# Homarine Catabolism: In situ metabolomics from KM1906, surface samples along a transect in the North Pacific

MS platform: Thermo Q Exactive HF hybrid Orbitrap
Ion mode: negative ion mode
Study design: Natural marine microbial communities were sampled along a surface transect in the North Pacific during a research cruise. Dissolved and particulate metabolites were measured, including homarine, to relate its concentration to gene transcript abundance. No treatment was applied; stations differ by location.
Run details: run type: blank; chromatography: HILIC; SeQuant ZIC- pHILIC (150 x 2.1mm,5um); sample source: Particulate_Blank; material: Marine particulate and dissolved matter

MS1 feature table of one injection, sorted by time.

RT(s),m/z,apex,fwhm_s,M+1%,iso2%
105,227.057,7.0e4,78,-,-
105,196.170,5.4e4,5,-,-
105,155.071,5.0e4,5,-,-
106,227.106,1.4e5,18,-,-
106,257.140,9.0e4,15,-,-
106,146.024,8.1e4,13,-,-
106,269.248,7.7e4,37,-,-
106,288.909,6.7e4,6,-,-
107,227.101,1.0e5,11,-,-
107,141.091,9.4e4,27,-,-
107,305.082,7.2e4,10,-,-
108,178.839,3.4e5,9,-,-
108,107.035,1.9e5,7,-,-
108,358.993,1.0e5,6,-,-
109,381.881,1.6e5,8,-,-
109,212.130,1.4e5,12,-,-
109,169.877,1.1e5,6,-,-
109,322.714,1.0e5,4,-,-
109,390.848,9.8e4,8,-,-
109,182.836,7.9e4,6,-,-
109,63.961,6.9e4,33,-,-
109,134.972,5.3e4,6,-,-
110,121.028,3.3e5,19,-,-
110,392.846,1.5e5,6,-,-
110,383.881,1.3e5,7,-,-
110,361.117,9.2e4,5,-,-
110,222.791,7.1e4,10,-,-
110,100.039,7.0e4,9,-,-
111,413.239,1.0e5,8,-,-
111,143.070,6.2e4,19,-,-
112,175.097,3.0e5,7,-,-
112,380.977,2.9e5,7,-,-
112,458.955,1.8e5,5,-,-
112,212.005,1.1e5,8,-,-
112,87.002,7.9e4,8,-,-
112,312.172,7.6e4,13,-,-
112,115.003,5.4e4,12,-,-
112,123.930,4.8e4,20,-,-
113,145.086,4.6e5,7,-,-
113,112.984,3.3e5,7,-,-
